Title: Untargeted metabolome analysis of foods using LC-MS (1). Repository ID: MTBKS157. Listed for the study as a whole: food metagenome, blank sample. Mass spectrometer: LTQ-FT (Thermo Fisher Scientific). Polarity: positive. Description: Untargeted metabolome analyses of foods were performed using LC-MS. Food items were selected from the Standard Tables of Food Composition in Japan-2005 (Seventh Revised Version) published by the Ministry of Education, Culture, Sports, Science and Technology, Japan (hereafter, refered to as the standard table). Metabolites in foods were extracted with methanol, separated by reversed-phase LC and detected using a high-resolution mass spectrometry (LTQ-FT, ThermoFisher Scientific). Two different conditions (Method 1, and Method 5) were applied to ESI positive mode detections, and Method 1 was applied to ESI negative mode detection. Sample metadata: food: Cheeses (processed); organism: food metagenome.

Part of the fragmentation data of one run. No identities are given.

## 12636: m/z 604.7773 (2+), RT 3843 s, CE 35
ABUNDANT (>50%): 403.115 735.363 806.483 1043.269
LESS ABUNDANT (15-50%): 473.338 474.312 498.284 570.323 669.891
LOW ABUNDANCE (<15%): 341.239 345.255 375.060 865.594 944.469

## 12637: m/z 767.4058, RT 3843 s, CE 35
ABUNDANT (>50%): 723.596
LOW ABUNDANCE (<15%): 331.248 573.946 695.899 705.579 734.655

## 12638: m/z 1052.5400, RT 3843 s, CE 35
ABUNDANT (>50%): 735.495 887.492
LESS ABUNDANT (15-50%): 491.362 806.541
LOW ABUNDANCE (<15%): 570.280 740.516 788.386 825.982 859.688 995.882 1006.175 1023.241 1030.104 1034.484

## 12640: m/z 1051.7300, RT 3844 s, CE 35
ABUNDANT (>50%): 924.526 1035.355 1037.203
LESS ABUNDANT (15-50%): 757.657 828.443 923.581 979.675 1012.832 1022.824
LOW ABUNDANCE (<15%): 816.508 847.950 908.068 911.927 1032.836

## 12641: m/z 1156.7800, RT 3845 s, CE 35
ABUNDANT (>50%): 908.484 990.685 1007.699
LESS ABUNDANT (15-50%): 599.568 654.296 665.451 682.219 746.018 797.667 1023.750 1139.510
LOW ABUNDANCE (<15%): 782.602 794.592

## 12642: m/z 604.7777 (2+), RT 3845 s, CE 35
ABUNDANT (>50%): 806.498 1043.451
LESS ABUNDANT (15-50%): 375.163 403.162 449.366 474.101 523.979 539.437 727.498 735.450 824.147
LOW ABUNDANCE (<15%): 272.434 498.138 509.175

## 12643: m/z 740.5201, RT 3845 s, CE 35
ABUNDANT (>50%): 600.574
LOW ABUNDANCE (<15%): 402.497 467.045 512.512 550.365 599.866 624.646 634.991 655.091 698.931 723.448 724.697

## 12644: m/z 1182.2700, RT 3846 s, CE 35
ABUNDANT (>50%): 1079.792 1094.824 1170.612
LESS ABUNDANT (15-50%): 625.392 662.303 760.225 938.476 1035.215 1076.284 1101.832 1159.497 1163.678
LOW ABUNDANCE (<15%): 889.760 893.552

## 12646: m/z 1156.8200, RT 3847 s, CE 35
ABUNDANT (>50%): 1136.504
LESS ABUNDANT (15-50%): 666.523 1007.518 1038.017 1059.599 1102.397
LOW ABUNDANCE (<15%): 339.373 654.909 798.783 806.650 884.327 908.727 960.526 990.710

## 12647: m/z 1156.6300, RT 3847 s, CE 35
ABUNDANT (>50%): 1085.031
LESS ABUNDANT (15-50%): 526.610 682.286 900.716 1014.635 1057.937 1080.302 1096.950 1105.033
LOW ABUNDANCE (<15%): 443.362 665.454 689.623 841.101 1007.537

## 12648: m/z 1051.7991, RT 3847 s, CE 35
ABUNDANT (>50%): 1033.976
LESS ABUNDANT (15-50%): 731.009 1035.039
LOW ABUNDANCE (<15%): 326.157 327.293 478.123 484.985 638.239 693.922 734.061 740.711 999.764 1007.365 1018.949

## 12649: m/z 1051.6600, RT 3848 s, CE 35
ABUNDANT (>50%): 831.526 930.109 1034.708
LESS ABUNDANT (15-50%): 731.398 877.590
LOW ABUNDANCE (<15%): 361.160 493.346 778.417 887.014 888.606

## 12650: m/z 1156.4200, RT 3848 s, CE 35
ABUNDANT (>50%): 1088.669
LESS ABUNDANT (15-50%): 732.934 896.975 1023.368 1111.799
LOW ABUNDANCE (<15%): 654.090 786.373 897.908 1026.020 1038.166 1084.195 1105.718 1106.924 1137.560

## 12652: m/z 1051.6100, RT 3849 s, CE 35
ABUNDANT (>50%): 676.503 937.282 997.903 1023.269 1036.530
LESS ABUNDANT (15-50%): 326.361 404.198 584.543 778.369 888.499 1032.482
LOW ABUNDANCE (<15%): 757.978 810.868 1034.672

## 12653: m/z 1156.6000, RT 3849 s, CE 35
ABUNDANT (>50%): 698.772 1028.477

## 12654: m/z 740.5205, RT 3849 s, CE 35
ABUNDANT (>50%): 600.605
LESS ABUNDANT (15-50%): 599.426
LOW ABUNDANCE (<15%): 415.282 675.461 720.028 723.014 731.781

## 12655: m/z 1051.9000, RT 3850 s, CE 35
ABUNDANT (>50%): 617.575 733.453 768.800 787.657 1028.174 1031.977
LESS ABUNDANT (15-50%): 431.271 487.394 644.600 735.575 888.844 903.555 1009.767 1035.400

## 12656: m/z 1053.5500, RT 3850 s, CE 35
ABUNDANT (>50%): 736.465
LESS ABUNDANT (15-50%): 491.262 735.344 887.289 888.453 1036.996
LOW ABUNDANCE (<15%): 326.162 471.353 743.580 746.140 789.461 806.484 860.573 882.414

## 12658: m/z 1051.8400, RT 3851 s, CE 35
ABUNDANT (>50%): 1020.698
LESS ABUNDANT (15-50%): 432.443 780.659 829.581 977.916 1005.937 1035.096 1035.752
LOW ABUNDANCE (<15%): 809.625 892.770

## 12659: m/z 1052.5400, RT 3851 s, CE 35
ABUNDANT (>50%): 735.447
LESS ABUNDANT (15-50%): 806.410 887.408 957.956
LOW ABUNDANCE (<15%): 471.164 491.353 542.339 788.435 859.875 882.506 905.553 1029.292 1034.479 1035.641

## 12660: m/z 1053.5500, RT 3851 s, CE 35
ABUNDANT (>50%): 735.723 736.514 888.584
LESS ABUNDANT (15-50%): 491.401 788.901 806.443 807.415 887.405 933.680 1014.603 1030.917
LOW ABUNDANCE (<15%): 655.599 921.215 1023.732

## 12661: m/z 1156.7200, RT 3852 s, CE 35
ABUNDANT (>50%): 682.554 967.608
LESS ABUNDANT (15-50%): 603.401 636.347 666.858 989.751 1008.026 1036.690 1084.546 1086.302 1096.295 1120.690 1136.142 1138.057

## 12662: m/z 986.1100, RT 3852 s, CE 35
ABUNDANT (>50%): 925.440 929.165 942.401 958.019 966.477 967.392
LESS ABUNDANT (15-50%): 729.886 754.773 777.182 795.435 833.376 908.257 913.903 939.034

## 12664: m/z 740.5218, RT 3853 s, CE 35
ABUNDANT (>50%): 599.592

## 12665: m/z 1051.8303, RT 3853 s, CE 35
ABUNDANT (>50%): 854.984 1036.265
LESS ABUNDANT (15-50%): 597.550 920.174 930.984 1008.623
LOW ABUNDANCE (<15%): 733.117 809.739 889.247 928.602 936.207 937.221 964.814 975.025

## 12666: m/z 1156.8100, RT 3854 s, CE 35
ABUNDANT (>50%): 682.454
LESS ABUNDANT (15-50%): 437.334 446.439 838.438 908.336 1013.763 1039.202 1043.274 1140.185
LOW ABUNDANCE (<15%): 475.286 654.429 784.340 899.068 1076.356

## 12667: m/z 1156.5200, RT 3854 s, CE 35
ABUNDANT (>50%): 829.794 1108.527 1121.175
LESS ABUNDANT (15-50%): 512.411 518.567 528.593 682.572 807.312 882.122 898.885 921.907 1007.562 1059.207
LOW ABUNDANCE (<15%): 853.973

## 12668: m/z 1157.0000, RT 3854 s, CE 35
ABUNDANT (>50%): 1133.906 1135.587
LESS ABUNDANT (15-50%): 583.426 729.837 848.842 983.778 999.611 1007.855 1057.664 1084.548 1097.523 1104.808 1127.420 1140.539

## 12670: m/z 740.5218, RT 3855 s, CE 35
ABUNDANT (>50%): 599.597
LOW ABUNDANCE (<15%): 583.196 722.542

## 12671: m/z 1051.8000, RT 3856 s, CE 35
ABUNDANT (>50%): 964.806 1003.851 1019.988
LESS ABUNDANT (15-50%): 732.580 778.400 779.568 923.596 938.330 1005.439 1014.738 1033.620
LOW ABUNDANCE (<15%): 320.814 519.583 1042.752

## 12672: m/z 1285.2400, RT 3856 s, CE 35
ABUNDANT (>50%): 1244.648
LESS ABUNDANT (15-50%): 686.497 966.661 989.629 1094.891 1106.004 1150.590 1151.826 1153.115 1201.410 1221.205 1234.039 1235.096 1267.668

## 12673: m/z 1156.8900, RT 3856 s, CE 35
ABUNDANT (>50%): 1122.674
LESS ABUNDANT (15-50%): 682.302 805.909 960.066 1008.660 1069.496 1111.599 1138.384
LOW ABUNDANCE (<15%): 563.284 895.721 922.418 1004.173 1025.301 1053.663

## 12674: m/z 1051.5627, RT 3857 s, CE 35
ABUNDANT (>50%): 735.505 736.628 888.190
LESS ABUNDANT (15-50%): 623.230 643.453 807.432 859.625 888.793 906.832
LOW ABUNDANCE (<15%): 426.525 492.314 573.513 742.353 828.090

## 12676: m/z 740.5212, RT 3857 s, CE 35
ABUNDANT (>50%): 599.525
LOW ABUNDANCE (<15%): 519.774 650.170 686.508

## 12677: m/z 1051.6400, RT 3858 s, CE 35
ABUNDANT (>50%): 866.496 888.633 945.831 964.433 1020.555 1022.018
LESS ABUNDANT (15-50%): 513.680 899.754 960.653 1000.194 1024.451 1031.654 1033.340 1035.659

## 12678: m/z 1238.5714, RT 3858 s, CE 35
ABUNDANT (>50%): 597.520 623.991 931.432
LESS ABUNDANT (15-50%): 606.330 624.655 687.192 920.654 1072.147 1200.252 1220.543
LOW ABUNDANCE (<15%): 391.440 840.560 941.321 1183.071

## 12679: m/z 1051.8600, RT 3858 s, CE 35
ABUNDANT (>50%): 814.552 986.995
LESS ABUNDANT (15-50%): 575.395 672.459 716.679 848.532 920.458 930.125 958.840 966.296 1018.568
LOW ABUNDANCE (<15%): 326.092 809.619 842.468

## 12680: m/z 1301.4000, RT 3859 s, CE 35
ABUNDANT (>50%): 1032.549 1130.900 1214.344 1224.274 1228.604 1233.451 1234.078
LESS ABUNDANT (15-50%): 407.652 514.082 847.490 992.644 1183.724 1252.201 1267.603

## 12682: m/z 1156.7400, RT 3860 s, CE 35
ABUNDANT (>50%): 1034.756 1069.672
LESS ABUNDANT (15-50%): 840.497 876.552 983.208 1039.289 1096.723 1127.131 1138.775
LOW ABUNDANCE (<15%): 516.558 716.692 721.737 979.565 1007.716

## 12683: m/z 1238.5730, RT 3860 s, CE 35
ABUNDANT (>50%): 624.332 931.528 1200.646 1220.619
LESS ABUNDANT (15-50%): 579.288 741.342 913.421 1219.994 1229.422
LOW ABUNDANCE (<15%): 439.660 471.512 549.145 597.626 1040.658

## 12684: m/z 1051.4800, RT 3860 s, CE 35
ABUNDANT (>50%): 991.731 1031.548 1035.906
LESS ABUNDANT (15-50%): 731.118 740.549 788.975 854.453 871.502 872.525 876.805 888.265 1025.573 1029.387 1033.539

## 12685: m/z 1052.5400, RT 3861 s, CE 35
ABUNDANT (>50%): 735.594 887.404 1020.040
LESS ABUNDANT (15-50%): 491.258 734.980 806.461 1033.664
LOW ABUNDANCE (<15%): 661.528 760.898 788.565 790.810 859.676 900.499 975.557

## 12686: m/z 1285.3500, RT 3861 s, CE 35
ABUNDANT (>50%): 1078.282 1146.497 1154.455 1224.920 1260.308
LESS ABUNDANT (15-50%): 714.531 1095.187 1133.781 1238.183 1257.995 1258.692 1262.775
LOW ABUNDANCE (<15%): 731.286 1171.735

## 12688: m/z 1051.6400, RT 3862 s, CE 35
ABUNDANT (>50%): 743.069 797.930 854.864 893.625 917.806
LESS ABUNDANT (15-50%): 676.809 788.709 832.466 847.090 899.506 925.980 979.340 1007.139 1026.468

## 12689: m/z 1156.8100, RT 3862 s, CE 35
ABUNDANT (>50%): 682.500 696.145 1125.514
LESS ABUNDANT (15-50%): 752.580 922.705 988.409 1006.288 1007.307 1141.600
LOW ABUNDANCE (<15%): 425.393 769.827 914.132 1136.503 1137.120

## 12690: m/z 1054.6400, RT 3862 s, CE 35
ABUNDANT (>50%): 735.437 737.332 889.285 939.637 995.652
LESS ABUNDANT (15-50%): 570.373 719.401 776.228 788.579 790.244 808.576 898.822 939.004 956.517

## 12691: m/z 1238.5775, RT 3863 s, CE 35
ABUNDANT (>50%): 579.164 931.253
LESS ABUNDANT (15-50%): 422.315 444.538 596.892 606.225 624.267 741.351 753.660 913.669 1104.363 1220.590
LOW ABUNDANCE (<15%): 551.538 1054.593

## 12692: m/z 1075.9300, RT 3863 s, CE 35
ABUNDANT (>50%): 677.389 682.493 784.402
LESS ABUNDANT (15-50%): 352.256 512.616 605.074 611.080 757.351 896.908 901.567 928.520 972.820 1039.268 1058.727

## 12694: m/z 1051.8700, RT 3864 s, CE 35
ABUNDANT (>50%): 920.129 996.186 1031.352 1034.943
LESS ABUNDANT (15-50%): 529.174 539.351 760.777 838.488 880.277 887.713 921.904 953.178 993.376
LOW ABUNDANCE (<15%): 589.304

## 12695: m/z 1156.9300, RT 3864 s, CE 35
ABUNDANT (>50%): 1007.706 1094.917 1131.640 1138.273
LESS ABUNDANT (15-50%): 325.320 372.363 585.644 654.791 951.283 1025.509 1126.785 1128.279 1132.315 1132.969

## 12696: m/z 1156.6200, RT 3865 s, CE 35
ABUNDANT (>50%): 1135.356
LESS ABUNDANT (15-50%): 654.328 682.583 899.875 956.681 1139.448
LOW ABUNDANCE (<15%): 508.246 539.608 568.338 645.457 1007.900

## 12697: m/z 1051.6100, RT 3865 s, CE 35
ABUNDANT (>50%): 1026.821
LESS ABUNDANT (15-50%): 753.732 791.132 981.787
LOW ABUNDANCE (<15%): 577.424 629.671 834.100 863.301 889.325 921.762 924.711 964.984 1021.950 1028.880

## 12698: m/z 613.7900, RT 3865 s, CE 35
ABUNDANT (>50%): 365.406 552.804 595.158 595.938
LESS ABUNDANT (15-50%): 293.079 403.187 428.963 491.026 492.022 500.477 522.496 533.221 567.169 581.303

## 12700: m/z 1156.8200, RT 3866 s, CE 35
ABUNDANT (>50%): 682.483 1007.427 1133.874
LESS ABUNDANT (15-50%): 486.403 512.605 538.375 736.595 824.655 892.649 910.516 958.677 991.037 1052.584 1138.401

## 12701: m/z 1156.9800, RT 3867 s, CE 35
ABUNDANT (>50%): 682.608 1007.637 1013.409 1025.978 1059.916 1094.829 1134.536
LESS ABUNDANT (15-50%): 583.398 668.458 908.481 982.512 1107.529 1111.719 1120.099

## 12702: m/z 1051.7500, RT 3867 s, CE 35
ABUNDANT (>50%): 855.266 967.895 969.272 999.609 1022.306
LESS ABUNDANT (15-50%): 467.135 505.279 929.567 944.990
LOW ABUNDANCE (<15%): 675.586 785.682 847.655 970.237

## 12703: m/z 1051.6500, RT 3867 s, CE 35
ABUNDANT (>50%): 937.484
LESS ABUNDANT (15-50%): 748.704 865.158 921.635 966.052 970.487 1033.538
LOW ABUNDANCE (<15%): 661.184 888.498 922.825 1009.058 1013.034 1023.239 1026.454

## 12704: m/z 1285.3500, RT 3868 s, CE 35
ABUNDANT (>50%): 409.149 783.517 1214.184 1260.436
LESS ABUNDANT (15-50%): 603.896 959.522 995.599 1203.221 1223.157 1267.546
LOW ABUNDANCE (<15%): 512.267 864.903 1151.772 1153.638

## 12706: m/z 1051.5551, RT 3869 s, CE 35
ABUNDANT (>50%): 1025.161
LESS ABUNDANT (15-50%): 778.539 1034.500 1036.140
LOW ABUNDANCE (<15%): 523.455 624.312 730.761 896.694 919.669 920.633 953.058 1015.308 1027.235 1029.243

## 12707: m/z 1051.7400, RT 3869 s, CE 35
ABUNDANT (>50%): 869.145 1023.770
LESS ABUNDANT (15-50%): 855.865 885.353 921.460 929.778
LOW ABUNDANCE (<15%): 466.494 786.780 793.002 862.884 913.393 1024.516
